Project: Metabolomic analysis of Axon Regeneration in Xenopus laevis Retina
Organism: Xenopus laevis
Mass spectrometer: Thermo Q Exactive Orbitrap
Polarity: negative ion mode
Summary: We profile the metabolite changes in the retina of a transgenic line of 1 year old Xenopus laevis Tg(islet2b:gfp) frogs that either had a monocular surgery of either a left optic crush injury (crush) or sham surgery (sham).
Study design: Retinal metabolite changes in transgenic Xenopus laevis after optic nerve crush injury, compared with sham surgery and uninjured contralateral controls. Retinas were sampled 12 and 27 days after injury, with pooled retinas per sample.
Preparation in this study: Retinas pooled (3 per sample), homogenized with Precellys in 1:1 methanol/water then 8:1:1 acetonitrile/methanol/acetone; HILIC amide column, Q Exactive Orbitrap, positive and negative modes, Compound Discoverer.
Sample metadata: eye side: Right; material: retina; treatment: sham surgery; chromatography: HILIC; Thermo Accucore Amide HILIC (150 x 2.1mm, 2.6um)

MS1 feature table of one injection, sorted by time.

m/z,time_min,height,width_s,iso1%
172.9934,3.99,4.7e3,7,-
80.9731,4.02,1.6e4,10,-
84.9894,4.04,5.8e3,8,-
138.8592,4.08,9.8e4,6,-
91.0039,4.08,7.9e4,6,-
170.8320,4.09,5.0e3,5,-
196.8111,4.11,9.4e4,5,-
172.0913,4.11,8.1e4,6,-
105.0182,4.11,7.6e4,6,-
172.0833,4.11,7.5e4,5,-
159.8445,4.11,4.8e4,4,-
107.9928,4.11,3.2e4,4,-
105.9593,4.11,2.9e4,9,-
90.9940,4.11,2.3e4,6,-
91.0256,4.11,2.1e4,6,-
141.8673,4.11,2.0e4,4,-
172.0661,4.11,1.7e4,6,-
119.9929,4.11,8.7e3,8,-
91.0198,4.11,6.8e3,10,-
129.0184,4.11,6.6e3,7,-
159.8688,4.13,8.1e4,5,-
156.0560,4.13,6.8e4,4,-
224.8035,4.13,6.1e4,5,-
126.9349,4.13,4.1e4,36,-
345.1839,4.13,3.0e4,6,-
172.0935,4.13,2.3e4,6,-
172.0981,4.13,1.7e4,7,-
131.0354,4.13,1.7e4,4,-
172.0797,4.13,1.5e4,4,-
232.7642,4.13,1.1e4,14,-
789.4727,4.13,7.0e3,9,-
121.0285,4.13,4.7e3,5,-
112.9867,4.15,1.7e4,6,-
156.0558,4.18,3.8e4,4,-
305.7760,4.18,6.2e3,7,-
68.9945,4.20,9.3e4,38,-
194.9882,4.20,7.8e4,46,-
107.9928,4.20,4.7e4,9,-
169.8330,4.20,1.2e4,14,-
231.8182,4.20,1.2e4,18,-
87.7154,4.20,8.5e3,5,-
181.8602,4.20,7.3e3,10,-
105.0183,4.22,1.1e5,5,-
245.7930,4.22,8.2e3,9,-
87.7165,4.22,6.6e3,14,-
310.9620,4.22,6.1e3,8,-
180.9727,4.23,6.8e4,5,-
158.9779,4.23,6.3e4,7,9
135.9701,4.23,6.0e4,6,-
248.9608,4.23,4.3e4,5,-
172.1095,4.23,2.8e4,16,-
316.9484,4.23,2.6e4,5,-
162.8422,4.23,1.9e4,5,-
129.9749,4.23,1.2e4,7,-
211.8307,4.23,8.4e3,8,-
207.9183,4.23,7.1e3,13,-
226.9661,4.23,6.5e3,8,-
197.8894,4.23,6.4e3,13,-
250.8844,4.23,4.6e3,12,-
159.8446,4.25,9.7e4,6,15
231.0711,4.25,2.1e4,7,-
156.0560,4.27,1.0e5,5,-
386.0752,4.27,9.1e4,6,17
155.9699,4.27,8.6e4,8,-
145.9409,4.27,8.5e4,7,-
197.8028,4.27,8.3e4,6,-
186.0016,4.27,7.8e4,12,-
250.1119,4.27,7.4e4,6,7
132.8637,4.27,7.2e4,7,-
383.1577,4.27,6.7e4,6,-
160.8379,4.27,6.6e4,6,-
260.1409,4.27,6.6e4,12,-
259.8167,4.27,6.4e4,6,-
215.1382,4.27,6.3e4,6,-
219.8553,4.27,6.3e4,7,-
191.0002,4.27,5.2e4,4,-
136.9090,4.27,5.1e4,12,-
204.9438,4.27,5.0e4,7,-
157.8624,4.27,4.7e4,10,-
164.0042,4.27,4.7e4,4,-
153.9914,4.27,4.6e4,4,-
249.9420,4.27,4.5e4,5,-
141.8673,4.27,4.5e4,7,-
418.0815,4.27,4.1e4,7,-
182.9881,4.27,4.0e4,19,-
203.9469,4.27,3.9e4,6,-
188.9328,4.27,3.7e4,13,-
197.8118,4.27,3.5e4,8,-
128.9320,4.27,3.3e4,13,-
172.1481,4.27,3.3e4,8,-
211.8057,4.27,3.2e4,10,-
199.7995,4.27,3.2e4,6,-
159.8594,4.27,3.1e4,15,-
300.0972,4.27,3.0e4,12,-
172.0951,4.27,2.9e4,5,-
157.9669,4.27,2.9e4,17,-
325.8336,4.27,2.8e4,13,-
257.9194,4.27,2.5e4,12,-
170.8327,4.27,2.5e4,5,-
277.1310,4.27,2.4e4,9,-
